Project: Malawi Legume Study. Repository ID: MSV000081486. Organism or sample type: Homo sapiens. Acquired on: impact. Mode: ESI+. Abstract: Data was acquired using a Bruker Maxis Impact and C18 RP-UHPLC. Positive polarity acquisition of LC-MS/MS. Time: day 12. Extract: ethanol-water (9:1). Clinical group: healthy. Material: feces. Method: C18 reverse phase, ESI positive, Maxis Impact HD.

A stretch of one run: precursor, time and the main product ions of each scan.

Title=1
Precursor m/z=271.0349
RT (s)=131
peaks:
> 92.056 10
> 108.051 17
> 116.034 6
> 156.016 100
> 157.019 8
> 271.033 55

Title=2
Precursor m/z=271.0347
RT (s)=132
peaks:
> 92.057 12
> 108.050 12
> 156.016 100
> 157.019 8
> 271.035 41

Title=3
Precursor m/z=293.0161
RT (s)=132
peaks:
> 86.105 7
> 148.080 7
> 149.104 12
> 176.126 6
> 180.919 5
> 181.045 8
> 182.129 6
> 185.092 7
> 185.863 5
> 187.088 10
> 198.992 9
> 199.957 5
> 215.136 6
> 221.132 7
> 224.100 6
> 230.156 7
> 249.107 9
> 255.060 6
> 255.956 10
> 262.930 7
> 273.888 5
> 274.169 7
> 285.070 7
> 291.125 6
> 291.152 5
> 293.018 100

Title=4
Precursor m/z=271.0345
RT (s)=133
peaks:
> 92.056 11
> 108.051 12
> 156.016 100
> 157.019 7
> 271.035 46

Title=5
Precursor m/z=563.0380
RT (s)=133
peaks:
> 187.147 4
> 271.031 7
> 290.017 10
> 293.016 100
> 294.016 11
> 295.009 18
> 296.037 4
> 311.030 9
> 346.118 4
> 363.014 5

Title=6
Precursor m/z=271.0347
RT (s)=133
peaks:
> 92.057 12
> 108.051 15
> 116.033 4
> 156.016 100
> 157.019 7
> 271.034 52

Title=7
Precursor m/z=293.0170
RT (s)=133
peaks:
> 112.090 4
> 125.993 4
> 139.045 3
> 155.077 5
> 158.129 5
> 177.999 4
> 186.943 3
> 199.961 3
> 205.050 3
> 221.125 3
> 227.961 3
> 228.066 5
> 228.123 4
> 229.077 4
> 234.085 4
> 237.030 5
> 257.742 4
> 258.182 5
> 262.034 6
> 266.836 5
> 271.039 4
> 273.062 4
> 273.739 5
> 276.938 4
> 285.069 3
> 287.023 3
> 288.014 4
> 293.016 100

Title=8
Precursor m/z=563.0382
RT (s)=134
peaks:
> 156.020 5
> 271.038 6
> 293.017 100
> 294.021 13
> 295.011 10
> 311.030 7

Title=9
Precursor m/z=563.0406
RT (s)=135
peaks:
> 116.034 7
> 136.084 7
> 186.989 9
> 187.967 7
> 199.080 8
> 225.974 7
> 290.000 12
> 292.990 10
> 293.019 100
> 295.014 9
> 311.029 12
> 325.659 8
> 326.990 11
> 328.000 7
> 337.253 9
> 345.937 7
> 347.082 9
> 348.149 8
> 356.978 8
> 366.965 8
> 423.006 11
> 424.039 8
> 432.400 9
> 447.364 7
> 478.953 8
> 493.521 9
> 494.107 7
> 531.528 7

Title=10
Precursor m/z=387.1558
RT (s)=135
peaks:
> 133.092 9
> 140.077 6
> 156.018 7
> 156.077 7
> 160.015 7
> 177.008 7
> 178.090 6
> 190.983 6
> 196.175 5
> 234.850 8
> 245.953 10
> 271.035 9
> 272.021 7
> 285.104 9
> 287.071 6
> 292.022 6
> 301.217 7
> 313.275 7
> 314.891 8
> 324.798 6
> 339.388 10
> 341.129 5
> 342.080 5
> 343.133 16
> 345.002 6
> 348.011 7
> 353.009 5
> 387.161 100

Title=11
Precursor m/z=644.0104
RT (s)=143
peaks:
> 197.128 8
> 207.980 6
> 241.184 8
> 283.088 8
> 326.974 9
> 329.963 9
> 334.915 7
> 337.203 12
> 357.343 6
> 359.186 9
> 375.914 6
> 393.980 9
> 403.301 8
> 434.866 7
> 438.012 8
> 479.538 9
> 495.167 8
> 503.507 9
> 507.580 9
> 522.607 12
> 528.986 8
> 534.162 6
> 550.920 11
> 585.815 7
> 597.158 7
> 610.974 8
> 621.070 10
> 644.003 100

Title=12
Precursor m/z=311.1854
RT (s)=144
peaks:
> 135.120 8
> 136.084 7
> 173.106 12
> 205.077 8
> 205.204 10
> 222.954 14
> 231.073 9
> 233.102 7
> 239.013 8
> 242.161 7
> 243.034 7
> 246.066 9
> 247.091 8
> 248.900 7
> 257.083 11
> 259.022 7
> 264.242 8
> 266.106 8
> 268.917 8
> 268.987 10
> 269.143 10
> 286.010 7
> 288.081 12
> 303.131 15
> 309.086 9
> 309.131 10
> 309.155 7
> 311.185 100

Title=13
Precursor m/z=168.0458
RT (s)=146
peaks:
> 84.968 100
> 86.962 8
> 102.972 6
> 108.089 7
> 125.991 11
> 144.000 21
> 145.999 10
> 149.030 6
> 149.100 8
> 162.013 5
> 165.007 8
> 168.045 5

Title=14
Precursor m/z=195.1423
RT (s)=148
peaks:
> 79.064 19
> 81.040 6
> 83.056 6
> 97.107 8
> 107.088 5
> 108.054 6
> 108.096 6
> 113.006 7
> 114.990 5
> 125.062 16
> 133.112 15
> 134.934 6
> 135.052 16
> 135.121 100
> 136.050 6
> 136.122 19
> 142.983 5
> 149.110 5
> 149.142 6
> 153.129 4
> 153.978 5
> 154.052 8
> 176.983 8
> 177.127 29
> 178.140 6
> 195.142 45

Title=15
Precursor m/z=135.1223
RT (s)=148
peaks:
> 79.062 9
> 81.077 4
> 93.075 22
> 94.081 5
> 120.043 6
> 123.047 6
> 135.122 100

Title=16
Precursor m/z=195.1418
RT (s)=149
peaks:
> 79.062 16
> 93.057 4
> 107.058 14
> 108.093 4
> 125.064 5
> 132.051 5
> 133.110 17
> 134.074 5
> 134.112 5
> 135.050 11
> 135.123 100
> 139.081 6
> 143.075 6
> 148.002 5
> 149.138 6
> 174.098 6
> 177.106 6
> 177.130 18
> 178.133 6
> 181.122 5
> 188.154 4
> 192.070 4

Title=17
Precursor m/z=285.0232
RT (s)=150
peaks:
> 85.094 5
> 92.055 13
> 103.100 5
> 108.051 21
> 120.063 9
> 149.140 5
> 156.017 100
> 157.025 7
> 158.010 13
> 159.013 4
> 168.100 5
> 171.012 5
> 193.133 4
> 223.131 6
> 248.927 5
> 266.112 5
> 267.154 6
> 285.025 56

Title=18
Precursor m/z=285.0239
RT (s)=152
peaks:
> 92.056 8
> 108.051 22
> 156.017 100
> 157.021 5
> 285.024 38

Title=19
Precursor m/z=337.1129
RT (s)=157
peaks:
> 94.033 6
> 151.093 6
> 162.080 9
> 164.039 9
> 178.110 6
> 192.005 5
> 200.996 5
> 217.037 6
> 247.091 6
> 248.020 8
> 252.059 5
> 258.077 5
> 260.110 8
> 279.073 6
> 280.148 6
> 293.107 5
> 298.909 6
> 299.206 6
> 305.929 10
> 307.172 9
> 308.961 6
> 313.203 9
> 315.045 10
> 318.156 9
> 332.173 5
> 333.135 5
> 335.110 5
> 337.111 100

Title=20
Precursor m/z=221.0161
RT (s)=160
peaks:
> 74.983 30
> 84.967 100
> 98.100 22
> 105.004 18
> 117.005 18
> 131.082 21
> 147.079 21
> 147.122 21
> 148.077 20
> 151.010 20
> 152.020 22
> 165.091 17
> 169.025 35
> 171.039 20
> 172.990 17
> 175.013 24
> 175.999 17
> 184.123 23
> 187.030 15
> 190.097 27
> 192.984 20
> 193.007 21
> 198.029 17
> 199.070 21
> 201.026 22
> 212.004 22
> 212.028 16
> 217.049 18

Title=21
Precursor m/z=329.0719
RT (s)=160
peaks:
> 91.061 10
> 123.050 29
> 149.066 73
> 161.067 37
> 165.006 14
> 165.070 12
> 187.037 12
> 193.030 15
> 193.121 13
> 198.131 9
> 207.082 11
> 210.060 10
> 211.039 32
> 220.142 12
> 223.085 10
> 224.142 9
> 229.043 57
> 234.958 11
> 245.018 9
> 280.077 10
> 289.151 16
> 290.140 12
> 295.095 25
> 309.015 10
> 313.107 60
> 327.031 19
> 327.220 10
> 329.071 100

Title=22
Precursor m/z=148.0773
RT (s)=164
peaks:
> 97.013 5
> 105.052 8
> 106.069 19
> 124.025 17
> 144.969 6
> 148.080 100

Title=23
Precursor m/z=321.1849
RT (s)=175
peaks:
> 117.998 8
> 118.072 8
> 130.167 11
> 146.070 7
> 150.098 15
> 178.072 8
> 178.092 6
> 182.089 9
> 193.975 10
> 196.101 100
> 198.081 8
> 199.176 8
> 208.946 7
> 222.121 7
> 227.065 7
> 241.065 8
> 244.175 6
> 265.167 9
> 276.166 11
> 280.979 8
> 289.095 7
> 290.927 8
> 291.014 8
> 292.053 12
> 299.035 7
> 300.021 7
> 319.156 15
> 321.183 86

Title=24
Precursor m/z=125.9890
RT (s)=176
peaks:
> 84.967 100
> 91.014 7
> 102.978 25
> 112.051 5
> 113.039 5
> 120.973 5

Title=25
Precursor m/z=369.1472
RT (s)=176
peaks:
> 121.115 11
> 128.076 8
> 147.119 13
> 159.116 8
> 162.031 8
> 163.146 7
> 193.080 8
> 218.914 8
> 219.118 8
> 222.079 7
> 226.955 8
> 239.083 8
> 275.901 7
> 276.716 9
> 292.913 7
> 296.085 8
> 307.044 11
> 313.082 9
> 327.189 7
> 331.217 12
> 334.094 9
> 335.276 8
> 335.997 7
> 342.067 9
> 358.010 8
> 359.237 9
> 367.231 9
> 369.148 100

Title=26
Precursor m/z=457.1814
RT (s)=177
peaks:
> 136.085 9
> 142.009 13
> 149.055 10
> 158.104 11
> 164.075 17
> 165.083 9
> 173.100 14
> 187.080 12
> 220.033 12
> 236.091 12
> 245.062 9
> 246.093 11
> 258.074 11
> 260.120 11
> 261.147 9
> 270.097 10
> 272.870 10
> 274.088 9
> 285.172 10
> 286.102 9
> 288.017 10
> 312.084 16
> 332.103 100
> 333.105 30
> 359.249 9
> 393.857 9
> 420.170 10
> 455.193 11

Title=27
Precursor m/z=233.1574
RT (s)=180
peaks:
> 97.071 12
> 100.992 12
> 105.052 7
> 107.092 8
> 121.091 9
> 131.090 7
> 139.078 13
> 140.991 7
> 141.114 10
> 143.009 9
> 145.106 30
> 159.120 6
> 160.123 7
> 173.134 11
> 187.117 11
> 187.155 39
> 188.157 20
> 190.016 11
> 199.140 8
> 202.070 8
> 203.062 8
> 205.039 8
> 205.760 8
> 207.059 9
> 219.031 9
> 225.045 8
> 227.967 7
> 233.156 100

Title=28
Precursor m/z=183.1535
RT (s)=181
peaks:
> 114.010 4
> 122.046 5
> 141.964 6
> 142.040 5
> 143.999 5
> 147.079 6
> 156.143 100
> 157.148 14
> 159.967 6
> 176.991 4
> 183.150 31

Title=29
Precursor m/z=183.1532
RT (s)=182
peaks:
> 120.923 5
> 131.980 16
> 142.017 5
> 144.984 4
> 149.036 4
> 150.021 7
> 150.048 5
> 155.035 4
> 156.095 4
> 156.143 100
> 158.151 4
> 159.976 7
> 161.097 7
> 161.974 12
> 171.073 5
> 183.155 25

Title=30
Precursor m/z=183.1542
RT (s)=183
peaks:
> 85.071 12
> 89.969 6
> 97.978 15
> 105.039 7
> 105.056 6
> 118.953 6
> 134.048 8
> 136.117 4
> 139.117 5
> 141.963 14
> 144.010 4
> 151.056 19
> 154.970 5
> 155.986 5
> 156.118 8
> 156.142 100
> 159.972 8
> 160.064 6
> 161.105 11
> 169.030 7
> 170.077 4
> 176.963 5
> 176.990 4

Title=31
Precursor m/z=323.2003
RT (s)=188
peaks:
> 86.106 7
> 105.019 5
> 108.019 4
> 108.087 6
> 116.054 6
> 120.085 5
> 124.081 11
> 132.078 4
> 135.085 5
> 146.048 5
> 156.105 10
> 158.933 5
> 162.094 6
> 166.094 6
> 167.095 6
> 168.106 100
> 169.103 9
> 170.117 5
> 180.106 28
> 198.105 5
> 230.126 4
> 232.131 8
> 245.167 20
> 246.166 9
> 275.042 5
> 283.161 5
> 305.187 60
> 306.196 19

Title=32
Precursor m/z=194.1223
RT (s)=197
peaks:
> 107.056 5
> 135.031 12
> 135.048 20
> 136.049 6
> 148.079 11
> 172.087 13
> 180.056 8
> 181.086 8
> 194.124 100

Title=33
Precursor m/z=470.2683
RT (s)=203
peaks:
> 83.092 12
> 99.997 12
> 146.048 9
> 180.105 12
> 182.107 10
> 194.116 16
> 199.071 10
> 212.139 12
> 225.046 10
> 246.875 10
> 270.929 9
> 271.149 11
> 285.166 20
> 307.384 9
> 322.871 10
> 331.153 11
> 331.231 11
> 343.142 9
> 343.174 12
> 344.151 11
> 345.181 58
> 346.188 9
> 354.983 11
> 404.759 10
> 440.208 9
> 468.250 15
> 468.311 24
> 470.263 100

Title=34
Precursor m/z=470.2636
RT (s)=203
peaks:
> 99.064 8
> 156.081 10
> 182.104 7
> 199.135 11
> 213.143 11
> 231.111 8
> 244.173 7
> 261.012 7
> 261.203 7
> 300.148 7
> 315.904 7
> 327.148 8
> 327.933 8
> 337.208 12
> 345.183 57
> 346.036 7
> 346.182 14
> 351.137 11
> 358.058 7
> 369.046 7
> 425.061 7
> 425.443 7
> 426.696 9
> 433.429 7
> 437.513 7
> 468.190 9
> 468.314 19
> 470.268 100

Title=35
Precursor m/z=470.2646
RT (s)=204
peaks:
> 156.080 36
> 157.107 18
> 177.052 18
> 200.087 18
> 205.066 22
> 205.127 18
> 226.185 20
> 246.030 19
> 264.125 21
> 267.174 18
> 271.136 21
> 306.015 20
> 308.991 19
> 311.120 22
> 344.178 19
> 345.181 100
> 346.186 24
> 388.404 22
> 390.720 19
> 406.650 28
> 414.031 18
> 420.120 23
> 430.487 22
> 431.248 21
> 440.151 21
> 441.538 23
> 468.236 23
> 468.303 27

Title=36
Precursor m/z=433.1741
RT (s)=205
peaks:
> 87.106 8
> 115.093 7
> 126.098 12
> 133.052 8
> 140.076 8
> 141.073 7
> 148.123 10
> 149.064 8
> 160.080 8
> 187.157 9
> 206.112 9
> 240.075 7
> 243.097 9
> 272.991 9
> 290.103 21
> 300.921 7
> 302.155 18
> 310.137 8
> 337.073 7
> 339.697 9
> 348.914 10
> 371.111 8
> 380.924 10
> 389.199 8
> 391.421 9
> 411.092 12
> 429.502 7
> 433.180 100

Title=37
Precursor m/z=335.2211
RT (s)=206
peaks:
> 95.094 45
> 111.089 33
> 121.111 52
> 129.104 34
> 141.079 36
> 173.068 38
> 179.014 33
> 194.990 39
> 210.114 100
> 225.048 52
> 226.043 41
> 227.184 42
> 229.137 39
> 239.047 61
> 240.954 38
> 249.052 47
> 254.054 39
> 269.151 42
> 271.201 36
> 273.216 50
> 289.219 39
> 294.245 45
> 312.086 44
> 316.679 52
> 317.156 42
> 317.211 86
> 318.225 42
> 331.216 64

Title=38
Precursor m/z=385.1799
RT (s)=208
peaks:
> 84.087 6
> 133.069 11
> 145.107 8
> 163.048 7
> 181.980 8
> 190.012 6
> 190.047 10
> 211.063 7
> 211.103 8
> 229.158 5
> 242.053 5
> 245.048 6
> 255.110 10
> 257.076 12
> 262.059 16
> 262.110 10
> 275.160 6
> 283.077 6
> 301.129 6
> 306.084 7
> 321.654 6
> 343.167 9
> 346.930 7
> 349.963 6
> 365.147 6
> 366.105 6
> 367.164 11
> 385.178 100

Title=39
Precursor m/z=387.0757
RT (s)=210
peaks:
> 119.096 10
> 123.061 7
> 135.111 12
> 163.084 9
> 224.123 10
> 227.137 12
> 247.867 7
> 252.978 8
> 255.054 7
> 255.129 8
> 276.112 9
> 305.127 11
> 307.241 11
> 318.015 7
> 325.073 9
> 330.735 10
> 337.207 9
> 340.986 9
> 351.226 8
> 355.050 7
> 357.097 8
> 365.978 7
> 367.398 7
> 380.161 7
> 385.040 34
> 385.178 100
> 385.225 9
> 387.078 36

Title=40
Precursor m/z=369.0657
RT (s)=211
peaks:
> 147.122 7
> 147.988 12
> 150.097 5
> 169.024 8
> 171.113 4
> 182.045 5
> 194.053 7
> 214.000 4
> 215.028 5
> 223.030 11
> 236.740 6
> 237.054 8
> 241.040 21
> 259.057 7
> 261.094 5
> 292.221 5
> 298.048 6
> 300.991 6
> 313.994 5
> 315.098 5
> 327.058 21
> 333.221 5
> 339.325 7
> 341.073 6
> 343.097 5
> 349.234 10
> 367.219 6
> 369.066 100

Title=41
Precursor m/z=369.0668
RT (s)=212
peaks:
> 123.047 12
> 161.001 11
> 188.013 11
> 205.019 21
> 221.015 16
> 235.802 9
> 241.042 38
> 255.024 9
> 273.052 9
> 273.094 15
> 281.054 17
> 282.123 9
> 288.075 9
> 294.127 10
> 296.053 12
> 299.063 18
> 301.073 11
> 305.069 9
> 309.044 18
> 309.124 9
> 315.054 13
> 326.024 11
> 327.060 14
> 345.068 10
> 351.050 12
> 351.197 9
> 363.016 10
> 369.069 100

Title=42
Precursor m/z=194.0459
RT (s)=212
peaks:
> 85.035 15
> 98.990 15
> 107.093 21
> 131.054 10
> 133.109 16
> 135.048 36
> 135.087 23
> 136.057 42
> 149.138 25
> 153.133 11
> 161.033 15
> 164.035 18
> 170.955 14
> 173.040 100
> 174.043 19
> 182.017 16
> 185.042 46
> 188.961 20
> 191.027 22
> 191.049 24
> 191.085 15
> 194.045 96

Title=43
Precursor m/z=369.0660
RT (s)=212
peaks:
> 121.107 16
> 131.022 17
> 135.122 19
> 156.101 22
> 175.141 17
> 222.118 17
> 241.043 40
> 265.028 31
> 267.097 19
> 272.810 19
> 273.067 18
> 275.105 19
> 282.093 19
> 284.091 25
> 300.975 17
> 301.007 18
> 303.191 26
> 311.944 17
> 317.011 22
> 327.061 29
> 327.137 25
> 329.687 28
> 339.827 16
> 343.118 20
> 358.246 19
> 360.014 29
> 367.223 31
> 369.071 100

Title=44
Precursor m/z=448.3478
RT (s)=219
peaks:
> 99.994 8
> 122.110 7
> 162.065 8
> 177.057 8
> 190.171 8
> 199.162 8
> 230.912 11
> 235.140 8
> 292.029 8
> 311.112 8
> 326.664 18
> 327.656 9
> 345.129 7
> 383.687 9
> 384.298 10
> 399.176 9
> 401.152 8
> 407.683 8
> 412.129 13
> 413.845 8
> 414.785 8
> 425.173 7
> 427.036 9
> 430.333 100
> 430.382 10
> 431.344 9
> 432.346 19
> 446.271 13

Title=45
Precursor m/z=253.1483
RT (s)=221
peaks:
> 93.076 4
> 111.125 6
> 119.090 5
> 120.986 4
> 124.046 5
> 137.066 100
> 138.066 13
> 139.073 4
> 147.082 5
> 165.067 6
> 179.118 9
> 199.999 7
> 204.004 6
> 206.047 7
> 207.034 6
> 209.126 9
> 229.000 6
> 229.049 7
> 229.999 5
> 235.135 40
> 236.949 9
> 237.147 7
> 240.067 6
> 241.132 8

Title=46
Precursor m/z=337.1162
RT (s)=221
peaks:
> 83.092 13
> 95.093 14
> 126.097 24
> 163.063 10
> 175.107 14
> 191.098 10
> 200.035 12
> 207.039 11
> 225.053 10
> 225.968 14
> 232.068 10
> 250.080 11
> 254.288 11
> 269.115 12
> 271.038 10
> 274.046 16
> 276.731 12
> 292.127 14
> 310.160 13
> 313.218 10
> 318.168 14
> 319.933 16
> 326.158 100
> 326.654 28
> 326.681 16
> 327.163 15
> 331.105 12
> 331.218 17

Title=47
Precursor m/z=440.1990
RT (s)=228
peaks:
> 106.930 11
> 132.927 8
> 168.096 9
> 177.035 9
> 177.060 100
> 180.104 22
> 189.072 9
> 198.046 9
> 202.056 8
> 211.012 11
> 221.972 9
> 232.982 8
> 235.055 10
> 237.073 14
> 271.995 11
> 318.865 9
> 325.220 11
> 353.088 9
> 353.432 10
> 355.820 9
> 370.679 11
> 383.321 9
> 386.218 9
> 393.474 9
> 412.260 9
> 417.028 9
> 418.052 9
> 438.163 11

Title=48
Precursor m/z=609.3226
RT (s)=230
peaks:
> 120.085 11
> 124.079 11
> 146.106 11
> 180.108 100
> 182.085 10
> 196.063 9
> 241.063 8
> 259.125 10
> 303.170 53
> 315.130 9
> 322.943 8
> 354.906 11
> 367.149 8
> 379.669 10
> 387.042 12
> 439.430 14
> 467.354 8
> 468.269 9
> 484.248 17
> 494.256 10
> 497.555 11
> 520.729 10
> 532.665 10
> 565.725 8
> 571.040 12
> 571.254 10
> 587.257 13
> 593.356 8

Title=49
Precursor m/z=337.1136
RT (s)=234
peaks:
> 107.090 38
> 110.110 49
> 121.072 41
> 126.101 49
> 143.095 46
> 159.121 38
> 165.101 35
> 180.933 38
> 183.063 35
> 195.032 49
> 204.104 36
> 207.937 65
> 212.214 33
> 237.980 48
> 242.104 49
> 251.111 49
> 262.118 38
> 263.918 36
> 271.965 43
> 305.125 48
> 306.909 49
> 325.134 41
> 325.917 46
> 326.165 100
> 326.671 41
> 331.973 36
> 333.107 36
> 335.097 43

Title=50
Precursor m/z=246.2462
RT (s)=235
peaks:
> 85.111 5
> 112.094 7
> 124.093 9
> 162.999 6
> 168.989 8
> 177.012 6
> 196.057 11
> 201.107 5
> 208.980 6
> 222.062 7
> 222.932 9
> 233.142 6
> 243.129 5
> 246.246 100

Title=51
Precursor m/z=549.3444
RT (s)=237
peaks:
> 103.965 4
> 118.094 4
> 164.077 5
> 211.912 5
> 213.132 7
> 226.146 6
> 253.224 6
> 256.143 6
> 299.177 43
> 300.186 68
> 301.186 21
> 302.191 5
> 304.986 4
> 310.116 4
> 343.044 5
> 344.071 6
> 382.877 5
> 422.254 5
> 424.262 9
> 425.263 6
> 426.271 5
> 451.792 7
> 466.177 7
> 469.983 6
> 529.263 6
> 546.346 8
> 547.351 8
> 549.340 100
